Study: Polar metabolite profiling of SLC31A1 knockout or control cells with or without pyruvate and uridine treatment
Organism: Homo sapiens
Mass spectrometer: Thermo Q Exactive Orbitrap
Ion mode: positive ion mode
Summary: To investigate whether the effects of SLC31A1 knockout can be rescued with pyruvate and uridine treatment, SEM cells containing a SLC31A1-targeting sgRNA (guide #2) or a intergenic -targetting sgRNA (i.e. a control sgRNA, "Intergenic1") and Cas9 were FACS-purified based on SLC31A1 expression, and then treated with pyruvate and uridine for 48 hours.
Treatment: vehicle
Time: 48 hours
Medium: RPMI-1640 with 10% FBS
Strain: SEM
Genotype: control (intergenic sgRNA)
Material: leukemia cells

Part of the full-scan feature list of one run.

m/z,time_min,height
904.586,1.51,3.1e6
790.555,1.51,2.0e6
627.530,1.51,9.0e5
838.550,1.51,8.9e5
902.570,1.51,8.2e5
836.535,1.51,7.1e5
918.368,1.51,6.9e5
885.361,1.51,6.3e5
840.565,1.51,5.4e5
788.538,1.51,5.3e5
762.521,1.51,5.0e5
887.558,1.51,5.0e5
812.539,1.51,4.8e5
902.389,1.54,1.4e6
680.473,1.54,6.4e5
674.280,1.54,5.6e5
538.520,1.54,5.3e5
663.451,1.54,5.2e5
654.329,1.54,4.5e5
776.548,1.54,4.3e5
768.545,1.56,3.9e6
391.283,1.56,2.5e6
724.523,1.56,2.0e6
766.530,1.56,1.9e6
750.533,1.56,1.3e6
474.008,1.56,1.1e6
149.023,1.56,7.9e5
87.399,1.56,7.7e5
854.561,1.56,6.2e5
700.566,1.56,5.2e5
778.566,1.56,4.4e5
748.517,1.56,4.3e5
808.579,1.58,1.4e7
834.596,1.58,4.8e6
832.581,1.58,4.2e6
806.564,1.58,3.6e6
752.550,1.58,2.2e6
399.249,1.58,2.0e6
780.546,1.58,1.6e6
756.545,1.58,1.5e6
792.583,1.58,1.4e6
858.592,1.58,1.1e6
856.576,1.58,9.5e5
792.548,1.58,8.6e5
796.577,1.58,8.2e5
830.565,1.58,7.2e5
860.607,1.58,7.2e5
820.616,1.58,6.8e5
89.842,1.58,6.3e5
312.326,1.58,5.5e5
804.548,1.58,5.1e5
740.519,1.58,4.3e5
393.285,1.61,1.8e7
810.594,1.61,1.5e7
758.561,1.61,1.3e7
782.562,1.61,1.1e7
376.258,1.61,9.2e6
784.577,1.61,7.6e6
836.606,1.61,4.0e6
434.311,1.61,3.3e6
794.599,1.61,3.2e6
768.582,1.61,2.9e6
730.534,1.61,2.2e6
163.075,1.61,2.0e6
766.566,1.61,1.3e6
794.562,1.61,8.0e5
343.153,1.61,7.3e5
90.066,1.61,6.9e5
184.074,1.61,6.6e5
716.554,1.61,6.4e5
86.951,1.61,5.1e5
818.600,1.61,5.1e5
760.577,1.63,4.1e7
786.594,1.63,2.8e7
732.550,1.63,1.9e7
149.060,1.63,8.9e6
706.532,1.63,3.7e6
746.565,1.63,3.1e6
315.122,1.63,3.1e6
332.148,1.63,2.9e6
796.614,1.63,2.8e6
772.577,1.63,2.1e6
718.569,1.63,2.1e6
84.508,1.63,2.0e6
744.550,1.63,1.8e6
774.592,1.63,1.6e6
87.399,1.63,1.4e6
744.586,1.63,1.2e6
352.159,1.63,1.2e6
704.518,1.63,1.2e6
84.620,1.63,9.6e5
81.394,1.63,9.5e5
718.533,1.63,7.9e5
87.511,1.63,6.6e5
84.284,1.63,6.5e5
800.609,1.63,6.1e5
171.138,1.63,5.6e5
360.180,1.63,5.6e5
720.547,1.63,5.3e5
118.065,1.63,5.2e5
822.631,1.63,4.4e5
81.505,1.63,4.3e5
311.185,1.66,1.6e6
798.592,1.66,5.2e5
692.552,1.66,4.9e5
746.602,1.68,2.5e6
772.613,1.68,6.6e5
703.569,1.71,8.5e6
701.552,1.71,1.1e6
862.619,1.71,6.6e5
675.536,1.71,4.6e5
309.226,1.73,5.2e5
84.507,1.76,4.3e5
788.608,1.81,1.2e7
524.371,1.81,1.6e6
251.185,1.81,8.4e5
815.630,1.81,6.7e5
522.355,1.81,5.6e5
720.583,1.81,5.4e5
87.623,1.81,4.8e5
748.570,1.81,4.1e5
496.339,1.83,7.3e5
774.629,1.83,4.9e5
264.078,1.95,8.7e5
335.105,2.00,3.0e6
160.043,2.00,2.3e6
176.071,2.00,1.2e6
226.180,2.10,2.6e6
459.067,2.10,2.2e6
244.190,2.10,1.4e6
343.294,2.15,5.0e5
348.064,2.18,6.0e5
212.165,2.18,4.5e5
184.060,2.23,8.5e5
222.032,2.23,5.0e5
445.051,2.25,4.6e5
300.201,2.25,4.2e5
238.082,2.28,1.9e6
813.677,2.28,4.3e5
239.066,2.30,6.4e6
192.159,2.30,2.3e6
239.149,2.30,1.4e6
195.076,2.30,5.4e5
404.074,2.30,4.9e5
256.175,2.30,4.5e5
195.123,2.38,3.0e6
114.091,2.38,4.6e5
121.076,2.46,1.5e6
167.081,2.48,1.7e7
149.071,2.48,1.8e6
138.091,2.53,1.0e6
151.096,2.58,1.3e6
168.123,2.58,4.1e5
366.074,2.63,1.4e6
166.098,2.71,5.8e6
144.982,2.71,1.2e6
417.020,2.73,7.5e5
169.097,2.73,4.4e5
183.076,2.76,5.6e5
166.097,2.81,6.9e6
102.055,2.81,9.3e5
155.082,2.83,1.7e6
256.093,2.83,1.1e6
190.098,2.83,7.0e5
123.055,2.86,1.2e6
313.102,3.01,4.8e5
482.905,3.06,4.6e5
878.871,3.13,1.3e6
466.906,3.16,1.8e6
137.071,3.18,1.1e6
139.087,3.18,8.4e5
450.932,3.21,4.2e6
289.091,3.21,3.1e6
127.039,3.21,2.6e6
873.915,3.21,1.6e6
185.092,3.23,3.7e7
101.071,3.23,1.4e6
201.087,3.23,5.7e5
290.087,3.23,4.9e5
170.081,3.30,1.8e6
477.949,3.30,1.3e6
195.076,3.33,4.7e5
359.107,3.33,4.2e5
113.071,3.38,6.1e5
232.154,3.45,1.4e6
445.977,3.48,2.7e7
239.066,3.48,2.1e6
186.076,3.55,5.2e5
410.939,3.55,5.2e5
213.087,3.65,9.0e5
172.060,3.65,6.0e5
180.087,3.72,3.6e6
257.077,3.82,1.8e7
343.112,3.82,1.8e6
74.060,3.85,5.1e5
130.050,3.92,5.3e5
143.081,4.05,1.6e6
136.062,4.07,1.8e6
289.055,4.22,4.7e6
114.066,4.22,8.9e5
117.085,4.22,5.4e5
89.997,4.27,4.1e5
148.060,4.54,1.3e6
148.060,4.66,1.2e6
120.081,4.71,1.9e6
176.113,4.74,7.3e6
166.086,4.74,5.7e6
129.105,4.74,3.9e6
175.110,4.74,5.9e5
88.076,4.74,4.9e5
201.087,4.76,6.9e5
202.071,4.79,8.4e5
413.993,4.89,5.9e5
378.967,4.89,5.9e5
812.973,4.91,8.7e5
130.159,4.91,4.4e5
414.004,4.98,4.4e7
809.973,4.98,1.3e7
220.118,4.98,3.9e6
89.997,4.98,6.2e5
173.092,5.03,1.6e6
83.060,5.03,1.0e6
129.105,5.11,1.4e6
148.060,5.18,1.1e6
353.115,5.18,7.9e5
431.091,5.23,4.7e5
301.048,5.26,2.6e6
166.086,5.26,1.8e6
415.097,5.26,8.7e5
192.087,5.28,1.5e6
144.982,5.28,5.8e5
139.119,5.30,8.0e6
166.097,5.40,4.7e5
283.038,5.48,4.3e5
263.076,5.53,2.0e6
204.123,5.53,1.7e6
245.065,5.55,8.4e5
102.055,5.58,4.1e6
158.118,5.58,4.3e5
118.086,5.65,2.6e7
86.096,5.65,4.3e6
143.081,5.65,5.7e5
132.102,5.67,1.6e7
119.090,5.67,1.6e6
231.097,5.67,1.2e6
102.055,5.72,1.0e7
139.119,5.77,9.2e6
92.110,5.77,1.6e6
133.105,5.77,1.2e6
130.159,5.77,4.1e5
185.092,5.80,5.6e6
90.055,5.82,5.1e5
83.060,5.85,1.2e6
138.076,5.87,6.1e5
133.032,5.94,1.3e6
516.037,5.94,6.1e5
188.071,5.97,2.3e6
150.058,5.99,4.3e6
102.055,6.02,3.0e7
120.065,6.02,2.4e7
203.103,6.02,5.9e6
143.081,6.02,1.5e6
84.044,6.02,7.5e5
72.044,6.02,4.8e5
133.032,6.09,1.9e6
156.072,6.12,8.6e6
150.058,6.12,4.5e6
138.049,6.12,2.7e6
548.011,6.14,1.0e6
119.082,6.14,1.0e6
184.108,6.16,4.4e5
214.071,6.19,4.9e5
141.066,6.21,5.2e5
450.932,6.21,4.3e5
159.076,6.24,4.9e5
134.081,6.54,1.3e6
814.929,6.68,1.3e6
158.154,6.68,8.5e5
418.960,6.71,1.2e6
203.139,6.73,6.0e5
165.051,6.73,4.9e5
273.072,6.81,6.3e5
239.106,6.81,4.1e5
257.077,6.83,4.4e6
139.050,6.83,8.7e5
157.061,6.83,5.9e5
276.071,6.83,5.4e5
245.076,6.83,4.1e5
222.097,6.86,8.5e6
130.050,6.86,4.4e5
836.906,6.86,4.0e5
118.086,6.88,5.0e6
275.087,6.88,3.7e6
124.100,6.88,3.4e6
122.084,6.88,2.1e6
77.091,6.88,9.7e5
303.081,6.88,9.6e5
72.081,6.88,6.7e5
170.092,6.93,1.5e6
202.071,6.96,1.3e6
390.119,6.96,5.4e5
322.076,6.96,5.0e5
276.090,6.96,4.3e5
184.060,6.98,8.0e5
74.096,7.01,6.2e5
124.087,7.01,4.7e5
117.074,7.03,5.7e6
115.039,7.03,5.3e5
121.081,7.03,5.1e5
75.076,7.05,6.1e5
378.138,7.08,7.0e6
384.152,7.08,8.5e5
321.128,7.08,5.0e5
116.071,7.10,9.6e7
122.084,7.10,1.3e7
245.065,7.10,9.5e6
70.065,7.10,2.5e6
230.186,7.10,6.1e5
263.076,7.13,3.2e7
118.086,7.13,2.8e6
115.039,7.13,7.8e5
221.113,7.15,1.8e6
227.055,7.15,5.8e5
145.100,7.18,1.4e6
285.058,7.18,1.4e6
197.045,7.20,4.3e5
192.108,7.28,9.7e6
182.081,7.28,9.3e6
136.076,7.28,2.9e6
165.055,7.28,2.3e6
174.085,7.28,2.3e6
145.100,7.28,2.2e6
130.068,7.28,8.9e5
444.149,7.28,7.6e5
454.176,7.28,7.0e5
123.044,7.28,6.6e5
191.105,7.28,5.7e5
127.076,7.28,5.1e5
256.093,7.30,4.2e6
262.092,7.30,1.4e6
382.133,7.30,1.1e6
212.103,7.30,4.4e5
120.066,7.33,8.2e6
189.087,7.33,1.8e6
171.076,7.33,8.2e5
225.072,7.33,4.9e5
206.102,7.40,7.6e5
122.081,7.43,5.0e5
230.027,7.45,5.7e5
280.102,7.53,5.6e5
162.113,7.55,6.0e6
234.097,7.55,5.0e5
156.029,7.58,6.3e5
274.103,7.60,1.4e6
146.118,7.65,1.9e6
329.061,7.65,4.5e5
375.091,7.73,8.7e5
248.076,7.73,4.1e5
249.108,7.78,2.0e6
203.066,7.83,4.7e6
185.056,7.83,1.8e6
167.045,7.83,7.8e5
137.035,7.83,6.1e5
175.108,7.85,1.5e6
276.071,7.85,9.2e5
252.108,7.85,8.1e5
243.047,7.85,6.0e5
120.066,7.88,9.1e6
166.053,7.88,5.3e6
214.071,7.88,1.9e6
232.081,7.88,1.8e6
104.071,7.88,9.8e5
198.089,7.88,8.8e5
247.092,7.90,9.0e5
172.067,7.90,5.5e5
472.109,7.93,5.9e5
303.049,7.93,5.5e5
204.087,7.95,1.1e6
323.011,7.95,9.7e5
298.093,7.95,5.7e5
319.004,7.95,4.5e5
247.058,7.98,4.0e6
438.099,7.98,1.0e6
155.045,7.98,4.8e5
192.059,7.98,4.0e5
713.062,8.00,1.5e6
711.065,8.00,1.2e6
397.072,8.00,1.1e6
357.081,8.00,1.0e6
269.040,8.00,9.5e5
217.082,8.00,7.5e5
202.035,8.00,7.4e5
717.056,8.00,7.0e5
709.067,8.00,6.7e5
392.118,8.00,4.5e5
192.050,8.03,6.4e7
120.066,8.03,7.3e6
236.076,8.03,1.6e6
174.040,8.03,1.0e6
130.050,8.03,5.9e5
